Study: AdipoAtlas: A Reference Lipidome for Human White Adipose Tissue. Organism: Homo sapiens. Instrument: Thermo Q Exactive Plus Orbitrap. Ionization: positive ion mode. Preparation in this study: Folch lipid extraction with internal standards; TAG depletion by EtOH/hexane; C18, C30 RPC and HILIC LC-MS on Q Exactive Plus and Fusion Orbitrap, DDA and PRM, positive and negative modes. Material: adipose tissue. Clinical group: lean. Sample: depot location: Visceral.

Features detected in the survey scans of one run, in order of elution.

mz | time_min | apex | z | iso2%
765.053 | 16.45 | 6.4e5 | 1 | -
141.000 | 16.46 | 4.6e6 | - | -
792.589 | 16.47 | 1.4e6 | - | -
730.593 | 16.47 | 3.6e6 | 1 | 25
782.602 | 16.47 | 1.1e6 | - | -
741.561 | 16.47 | 9.7e5 | - | -
684.823 | 16.47 | 6.3e5 | - | -
722.511 | 16.48 | 7.7e5 | 1 | -
195.640 | 16.48 | 6.6e5 | - | -
793.592 | 16.49 | 7.8e5 | 1 | -
766.574 | 16.50 | 2.0e6 | - | -
1464.099 | 16.50 | 5.8e5 | 1 | 38
783.602 | 16.50 | 5.5e5 | - | -
684.488 | 16.50 | 5.4e5 | - | -
1485.134 | 16.50 | 5.4e5 | - | -
146.980 | 16.51 | 2.8e6 | - | -
779.543 | 16.51 | 1.1e6 | - | -
214.095 | 16.52 | 1.1e6 | - | -
606.509 | 16.52 | 5.6e5 | - | -
740.558 | 16.53 | 1.9e6 | - | -
767.577 | 16.54 | 1.3e6 | - | -
195.640 | 16.54 | 1.1e6 | - | -
780.044 | 16.54 | 7.1e5 | - | -
808.622 | 16.54 | 6.4e5 | - | -
410.761 | 16.54 | 5.9e5 | - | -
904.589 | 16.55 | 7.1e5 | - | -
700.571 | 16.56 | 1.0e6 | - | -
141.000 | 16.57 | 4.4e6 | - | -
817.558 | 16.57 | 8.8e5 | 2 | -
782.606 | 16.58 | 2.2e6 | 1 | -
805.052 | 16.58 | 1.2e6 | - | -
669.813 | 16.58 | 6.1e5 | - | -
830.566 | 16.59 | 4.5e6 | - | -
872.537 | 16.59 | 1.5e6 | 1 | -
782.617 | 16.59 | 9.1e5 | 1 | -
144.982 | 16.60 | 5.7e6 | - | -
102.092 | 16.60 | 3.3e6 | - | -
820.524 | 16.60 | 1.2e6 | 1 | -
214.084 | 16.60 | 1.1e6 | - | -
627.534 | 16.60 | 9.8e5 | - | -
831.569 | 16.61 | 2.5e6 | 1 | -
118.065 | 16.62 | 2.2e6 | - | -
141.000 | 16.63 | 4.6e6 | - | -
146.980 | 16.63 | 2.8e6 | - | -
214.095 | 16.63 | 1.6e6 | - | -
159.030 | 16.64 | 1.1e6 | - | -
792.550 | 16.65 | 8.9e5 | 2 | -
717.590 | 16.66 | 2.2e6 | - | -
699.574 | 16.66 | 5.9e5 | - | -
806.060 | 16.66 | 5.7e5 | - | -
149.023 | 16.68 | 1.5e6 | - | -
214.085 | 16.68 | 1.1e6 | - | -
759.606 | 16.70 | 1.4e6 | - | -
759.533 | 16.70 | 1.1e6 | - | -
698.571 | 16.70 | 1.1e6 | - | -
718.593 | 16.70 | 1.0e6 | - | -
1336.073 | 16.70 | 6.2e5 | 1 | 38
520.436 | 16.70 | 6.2e5 | - | -
758.540 | 16.71 | 1.5e6 | - | -
141.000 | 16.72 | 4.5e6 | - | -
214.084 | 16.72 | 1.6e6 | - | -
578.511 | 16.72 | 9.1e5 | 1 | -
742.573 | 16.72 | 5.7e5 | - | -
784.620 | 16.73 | 7.5e5 | - | -
769.558 | 16.73 | 6.7e5 | - | -
1172.337 | 16.74 | 6.9e5 | - | -
767.541 | 16.75 | 8.5e5 | - | -
632.524 | 16.75 | 7.0e5 | 1 | -
790.573 | 16.76 | 4.1e6 | 1 | 12
740.521 | 16.76 | 2.0e6 | 1 | -
189.640 | 16.76 | 1.6e6 | 2 | -
189.891 | 16.76 | 6.9e5 | - | -
214.095 | 16.77 | 1.3e6 | - | -
610.183 | 16.77 | 1.0e6 | - | -
816.590 | 16.77 | 9.8e5 | 1 | -
1159.833 | 16.77 | 7.8e5 | 2 | -
770.061 | 16.79 | 7.3e5 | - | -
766.537 | 16.80 | 1.7e6 | - | -
611.184 | 16.80 | 5.6e5 | - | -
707.596 | 16.81 | 3.9e6 | - | -
758.615 | 16.81 | 1.5e6 | 1 | -
149.023 | 16.81 | 1.5e6 | - | -
1463.151 | 16.81 | 1.1e6 | 1 | 40
144.982 | 16.82 | 5.3e6 | - | -
214.095 | 16.82 | 1.3e6 | - | -
1159.331 | 16.82 | 5.9e5 | - | -
758.540 | 16.83 | 1.4e6 | - | -
215.095 | 16.84 | 5.4e5 | - | -
1172.840 | 16.85 | 8.7e5 | 1 | -
708.599 | 16.85 | 7.4e5 | - | -
793.557 | 16.86 | 1.3e6 | 2 | -
102.092 | 16.87 | 3.9e6 | - | -
728.575 | 16.87 | 1.4e6 | 1 | -
189.640 | 16.87 | 1.1e6 | - | -
781.051 | 16.88 | 2.0e6 | - | -
141.000 | 16.89 | 4.4e6 | - | -
118.065 | 16.89 | 2.0e6 | - | -
214.084 | 16.89 | 1.2e6 | - | -
797.527 | 16.90 | 8.2e5 | - | -
146.980 | 16.91 | 2.7e6 | - | -
214.084 | 16.92 | 1.3e6 | - | -
727.572 | 16.94 | 3.1e6 | - | -
146.980 | 16.95 | 3.1e6 | - | -
848.537 | 16.95 | 2.6e6 | 1 | -
796.524 | 16.95 | 1.9e6 | - | -
874.553 | 16.95 | 1.1e6 | - | -
165.091 | 16.95 | 8.3e5 | - | -
214.084 | 16.97 | 1.3e6 | - | -
758.540 | 16.97 | 6.0e5 | - | -
149.023 | 16.98 | 1.7e6 | - | -
535.433 | 16.98 | 1.7e6 | 1 | 6
159.030 | 16.98 | 1.1e6 | - | -
214.085 | 16.99 | 1.2e6 | - | -
561.449 | 17.00 | 2.7e6 | 1 | 10
716.522 | 17.00 | 1.4e6 | 1 | 14
495.440 | 17.01 | 3.9e6 | 1 | 8
530.478 | 17.01 | 3.3e6 | 1 | -
748.527 | 17.01 | 1.8e6 | 1 | -
742.536 | 17.01 | 1.1e6 | 1 | 18
778.072 | 17.01 | 8.1e5 | 2 | -
739.571 | 17.01 | 8.1e5 | 1 | -
160.023 | 17.01 | 7.8e5 | - | -
215.089 | 17.02 | 1.8e6 | - | -
257.211 | 17.03 | 6.6e5 | - | -
214.095 | 17.04 | 1.4e6 | - | -
285.242 | 17.04 | 1.1e6 | - | -
159.011 | 17.04 | 1.9e6 | - | -
146.980 | 17.05 | 2.8e6 | 1 | -
753.647 | 17.05 | 7.8e5 | - | -
819.608 | 17.06 | 1.0e6 | - | -
774.542 | 17.07 | 7.0e5 | 1 | -
822.540 | 17.07 | 6.0e5 | - | -
701.409 | 17.07 | 5.5e5 | 1 | -
753.567 | 17.07 | 5.4e5 | 1 | -
843.581 | 17.09 | 1.5e6 | - | -
708.511 | 17.10 | 3.9e6 | 1 | 15
690.542 | 17.10 | 3.5e6 | 1 | 11
102.092 | 17.10 | 2.7e6 | - | -
818.605 | 17.10 | 1.8e6 | - | -
686.438 | 17.10 | 1.1e6 | - | -
1342.926 | 17.10 | 1.0e6 | 1 | 44
776.096 | 17.10 | 7.1e5 | - | -
188.401 | 17.10 | 6.7e5 | - | -
784.621 | 17.10 | 6.0e5 | - | -
539.467 | 17.11 | 7.1e5 | - | -
751.599 | 17.11 | 5.6e5 | - | -
118.065 | 17.13 | 2.0e6 | - | -
757.624 | 17.13 | 7.0e5 | - | -
782.075 | 17.15 | 5.6e5 | - | -
632.524 | 17.15 | 5.6e5 | - | -
522.524 | 17.16 | 4.0e6 | 1 | -
685.435 | 17.16 | 1.9e6 | - | -
774.589 | 17.16 | 1.5e6 | - | -
748.575 | 17.16 | 1.5e6 | - | -
114.092 | 17.16 | 1.3e6 | 1 | -
753.648 | 17.16 | 1.3e6 | - | -
784.622 | 17.16 | 6.3e5 | - | -
214.085 | 17.17 | 1.3e6 | - | -
144.982 | 17.17 | 5.8e6 | - | -
102.092 | 17.17 | 2.8e6 | - | -
311.258 | 17.17 | 1.3e6 | - | -
547.472 | 17.18 | 3.7e6 | 1 | 9
583.512 | 17.19 | 4.0e6 | - | -
149.023 | 17.19 | 1.7e6 | - | -
791.080 | 17.19 | 6.9e5 | - | -
313.273 | 17.20 | 5.9e5 | - | -
214.095 | 17.21 | 1.3e6 | - | -
214.084 | 17.22 | 1.2e6 | - | -
146.980 | 17.23 | 2.9e6 | - | -
159.011 | 17.24 | 2.0e6 | - | -
738.540 | 17.24 | 7.7e5 | 1 | -
790.560 | 17.26 | 9.1e5 | - | -
856.542 | 17.26 | 5.6e5 | 1 | -
814.571 | 17.27 | 2.2e6 | 1 | -
158.154 | 17.27 | 8.5e5 | - | -
789.559 | 17.29 | 3.1e6 | - | -
768.551 | 17.29 | 9.7e5 | 1 | -
844.585 | 17.29 | 7.8e5 | - | -
584.515 | 17.29 | 7.7e5 | - | -
796.584 | 17.30 | 5.7e6 | 1 | 13
102.092 | 17.30 | 2.6e6 | - | -
177.055 | 17.30 | 2.0e6 | - | -
214.084 | 17.30 | 1.5e6 | - | -
822.600 | 17.30 | 9.4e5 | 1 | -
588.467 | 17.30 | 2.0e6 | 1 | -
118.065 | 17.30 | 1.9e6 | - | -
744.590 | 17.30 | 8.5e5 | - | -
141.000 | 17.31 | 4.4e6 | - | -
199.188 | 17.31 | 1.7e6 | 1 | -
603.438 | 17.31 | 9.2e5 | - | -
214.085 | 17.33 | 1.5e6 | - | -
587.464 | 17.35 | 5.1e6 | - | -
102.092 | 17.35 | 2.8e6 | - | -
184.073 | 17.35 | 2.1e6 | - | -
692.558 | 17.35 | 1.4e6 | - | -
818.566 | 17.35 | 6.5e5 | 1 | -
146.980 | 17.36 | 3.1e6 | - | -
285.242 | 17.36 | 6.5e5 | 1 | -
149.023 | 17.36 | 2.0e6 | - | -
214.095 | 17.36 | 1.2e6 | - | -
745.594 | 17.36 | 6.2e5 | 1 | -
693.561 | 17.37 | 6.0e5 | - | -
184.073 | 17.38 | 2.3e6 | - | -
726.533 | 17.38 | 1.4e6 | 1 | -
118.065 | 17.39 | 2.0e6 | - | -
746.509 | 17.40 | 1.8e6 | 1 | -
114.092 | 17.41 | 1.4e6 | - | -
772.524 | 17.41 | 1.0e6 | 1 | 14
574.491 | 17.41 | 6.1e5 | 1 | -
118.065 | 17.42 | 1.9e6 | - | -
573.487 | 17.43 | 1.5e6 | - | -
629.454 | 17.43 | 5.8e5 | - | -
613.480 | 17.44 | 3.6e6 | 1 | 10
718.574 | 17.44 | 3.4e6 | 1 | 10
816.587 | 17.44 | 3.2e6 | 1 | -
780.530 | 17.44 | 7.0e5 | 1 | 13
214.084 | 17.46 | 1.5e6 | - | -
146.980 | 17.48 | 3.5e6 | - | -
184.073 | 17.48 | 2.5e6 | - | -
103.956 | 17.49 | 9.8e5 | - | -
102.092 | 17.49 | 1.9e6 | - | -
159.030 | 17.49 | 1.0e6 | - | -
832.543 | 17.49 | 8.0e5 | - | -
160.023 | 17.49 | 6.8e5 | - | -
742.539 | 17.49 | 6.5e5 | - | -
560.501 | 17.52 | 5.1e6 | 1 | 7
520.509 | 17.52 | 3.7e6 | 1 | 7
223.096 | 17.53 | 1.0e6 | - | -
232.119 | 17.53 | 9.3e5 | - | -
576.475 | 17.54 | 7.0e5 | 1 | -
102.092 | 17.55 | 3.3e6 | - | -
833.585 | 17.55 | 1.3e6 | - | -
821.624 | 17.55 | 8.6e5 | 1 | -
799.603 | 17.55 | 7.0e5 | - | -
858.559 | 17.55 | 6.5e5 | 1 | -
184.073 | 17.57 | 2.1e6 | - | -
820.621 | 17.57 | 1.6e6 | - | -
832.581 | 17.59 | 2.1e6 | - | -
794.567 | 17.59 | 1.1e6 | - | -
146.980 | 17.60 | 3.3e6 | - | -
780.589 | 17.60 | 2.5e6 | 1 | 12
164.013 | 17.61 | 8.9e5 | - | -
160.023 | 17.61 | 6.9e5 | - | -
214.095 | 17.62 | 1.4e6 | - | -
184.073 | 17.62 | 1.9e6 | - | -
214.085 | 17.62 | 1.5e6 | - | -
639.495 | 17.62 | 1.5e6 | 1 | -
719.605 | 17.62 | 5.5e5 | - | -
700.527 | 17.63 | 3.4e6 | 1 | -
856.582 | 17.63 | 2.2e6 | 1 | -
149.023 | 17.63 | 2.0e6 | - | -
606.485 | 17.63 | 7.7e5 | 1 | -
1158.034 | 17.63 | 7.3e5 | 1 | 36
214.084 | 17.64 | 1.4e6 | - | -
722.509 | 17.64 | 5.4e5 | - | -
159.030 | 17.65 | 1.1e6 | - | -
569.533 | 17.66 | 3.6e6 | - | -
726.543 | 17.66 | 1.7e6 | - | -
125.986 | 17.66 | 8.7e5 | - | -
146.980 | 17.68 | 2.7e6 | - | -
159.011 | 17.68 | 1.6e6 | - | -
214.085 | 17.68 | 1.3e6 | - | -
850.553 | 17.68 | 1.1e6 | 1 | 26
824.538 | 17.68 | 5.7e5 | 1 | -
727.546 | 17.69 | 7.7e5 | - | -
756.551 | 17.70 | 5.2e6 | - | -
634.540 | 17.70 | 3.5e6 | 1 | 11
102.092 | 17.70 | 3.3e6 | - | -
753.587 | 17.70 | 2.8e6 | 1 | 11
544.303 | 17.70 | 1.2e6 | - | -
795.573 | 17.70 | 7.3e5 | - | -
570.536 | 17.70 | 6.9e5 | - | -
798.540 | 17.72 | 9.8e5 | - | -
783.068 | 17.73 | 1.1e6 | - | -
190.144 | 17.74 | 1.0e6 | - | -
769.558 | 17.74 | 8.8e5 | 2 | -
144.982 | 17.75 | 4.0e6 | - | -
761.617 | 17.76 | 1.2e6 | - | -
738.542 | 17.77 | 7.6e5 | 1 | -
535.472 | 17.77 | 6.9e5 | - | -
799.544 | 17.77 | 5.5e5 | - | -
141.000 | 17.78 | 4.8e6 | - | -
399.769 | 17.79 | 7.1e5 | - | -
160.023 | 17.79 | 7.1e5 | - | -
1162.856 | 17.79 | 6.7e5 | - | -
757.554 | 17.80 | 2.3e6 | - | -
798.600 | 17.80 | 1.4e6 | - | -
704.558 | 17.80 | 1.1e6 | 1 | -
730.573 | 17.80 | 7.8e5 | - | -
125.000 | 17.81 | 1.8e6 | - | -
684.202 | 17.81 | 1.3e6 | 1 | 36
783.636 | 17.81 | 1.1e6 | - | -
786.637 | 17.81 | 9.7e5 | - | -
570.509 | 17.81 | 9.5e5 | - | -
1468.129 | 17.81 | 8.3e5 | 1 | 50
183.640 | 17.81 | 6.1e5 | - | -
190.144 | 17.81 | 2.0e6 | - | -
838.621 | 17.81 | 1.8e6 | - | -
756.589 | 17.81 | 1.4e6 | 1 | -
190.395 | 17.81 | 8.3e5 | - | -
571.512 | 17.81 | 6.2e5 | - | -
523.472 | 17.81 | 6.2e5 | - | -
159.011 | 17.82 | 1.8e6 | - | -
144.982 | 17.83 | 3.0e6 | - | -
771.575 | 17.84 | 8.5e5 | 2 | -
215.086 | 17.87 | 1.0e6 | - | -
214.084 | 17.87 | 1.2e6 | - | -
734.534 | 17.87 | 9.0e5 | - | -
159.011 | 17.90 | 1.8e6 | 1 | -
141.000 | 17.91 | 4.8e6 | - | -
1187.864 | 17.92 | 5.5e5 | - | -
118.065 | 17.93 | 2.1e6 | - | -
214.084 | 17.94 | 1.4e6 | - | -
797.624 | 17.94 | 9.1e5 | - | -
810.639 | 17.94 | 9.7e5 | 1 | -
814.613 | 17.94 | 7.5e5 | - | -
759.627 | 17.94 | 7.4e5 | - | -
214.095 | 17.95 | 1.5e6 | - | -
757.621 | 17.97 | 5.3e6 | 1 | -
144.982 | 17.97 | 4.5e6 | - | -
811.563 | 17.97 | 5.6e5 | - | -
214.095 | 17.98 | 1.4e6 | - | -
811.643 | 17.98 | 6.5e5 | - | -
146.980 | 18.00 | 2.3e6 | - | -
141.000 | 18.00 | 4.2e6 | - | -
807.574 | 18.00 | 1.2e6 | 2 | -
810.560 | 18.00 | 1.0e6 | - | -
540.535 | 18.00 | 9.5e5 | 1 | -
796.621 | 18.02 | 1.7e6 | - | -
850.553 | 18.02 | 1.0e6 | - | -
718.537 | 18.03 | 3.0e6 | 1 | -
744.553 | 18.04 | 2.3e6 | 1 | -
658.540 | 18.04 | 1.8e6 | 1 | -
746.569 | 18.04 | 1.4e6 | 1 | -
596.524 | 18.04 | 9.0e5 | - | -
900.569 | 18.04 | 7.7e5 | 1 | -
848.555 | 18.04 | 7.0e5 | 1 | -
738.542 | 18.05 | 7.9e5 | 1 | -
851.557 | 18.05 | 6.3e5 | - | -
706.574 | 18.05 | 5.4e5 | 1 | -
858.598 | 18.06 | 5.4e5 | 1 | -
144.982 | 18.07 | 5.4e6 | - | -
684.555 | 18.07 | 6.5e5 | - | -
820.582 | 18.09 | 7.4e5 | 2 | -
146.980 | 18.10 | 2.8e6 | - | -
103.956 | 18.10 | 8.8e5 | - | -
141.000 | 18.11 | 5.1e6 | - | -
214.084 | 18.11 | 1.6e6 | - | -
149.023 | 18.12 | 1.7e6 | - | -
118.065 | 18.13 | 2.2e6 | - | -
809.652 | 18.13 | 8.9e5 | - | -
821.586 | 18.14 | 6.1e5 | - | -
445.970 | 18.14 | 5.4e5 | - | -
214.095 | 18.15 | 1.4e6 | - | -
118.065 | 18.17 | 1.9e6 | - | -
159.030 | 18.17 | 1.1e6 | - | -
146.980 | 18.19 | 2.7e6 | - | -
757.594 | 18.19 | 7.7e5 | 1 | -
745.621 | 18.19 | 6.7e5 | - | -
818.604 | 18.20 | 1.1e6 | 1 | -
782.605 | 18.20 | 9.2e5 | 1 | -
787.565 | 18.20 | 8.5e5 | - | -
790.535 | 18.20 | 8.0e5 | - | -
196.648 | 18.20 | 7.8e5 | - | -
1201.881 | 18.20 | 6.2e5 | 2 | -
796.076 | 18.21 | 7.4e5 | - | -
141.000 | 18.22 | 4.7e6 | - | -
809.083 | 18.22 | 2.3e6 | 1 | -
786.562 | 18.24 | 1.9e6 | - | -
825.559 | 18.24 | 1.0e6 | - | -
795.574 | 18.24 | 1.0e6 | - | -
750.591 | 18.24 | 7.7e5 | - | -
797.591 | 18.24 | 5.8e5 | - | -
866.541 | 18.24 | 5.4e5 | - | -
876.569 | 18.25 | 3.6e6 | - | -
102.092 | 18.25 | 3.6e6 | - | -
118.065 | 18.26 | 1.9e6 | - | -
159.011 | 18.28 | 1.9e6 | - | -
149.023 | 18.28 | 1.8e6 | - | -
214.085 | 18.28 | 1.3e6 | - | -
824.555 | 18.29 | 1.9e6 | - | -
877.572 | 18.29 | 1.8e6 | 1 | 9
753.562 | 18.29 | 1.1e6 | - | -
733.621 | 18.31 | 5.0e6 | 1 | -
146.980 | 18.31 | 2.9e6 | - | -
744.553 | 18.31 | 2.6e6 | 1 | -
786.638 | 18.31 | 1.1e6 | - | -
752.558 | 18.32 | 2.4e6 | - | -
755.603 | 18.32 | 9.6e5 | - | -
146.980 | 18.33 | 3.2e6 | - | -
214.084 | 18.34 | 1.5e6 | - | -
445.636 | 18.34 | 6.7e5 | - | -
728.654 | 18.35 | 6.4e5 | - | -
149.023 | 18.36 | 2.0e6 | - | -
223.096 | 18.36 | 1.1e6 | - | -
141.000 | 18.37 | 4.9e6 | - | -
214.084 | 18.37 | 1.6e6 | - | -
285.242 | 18.39 | 4.4e6 | 1 | -
605.454 | 18.39 | 3.7e6 | 1 | 6
339.289 | 18.39 | 3.6e6 | - | -
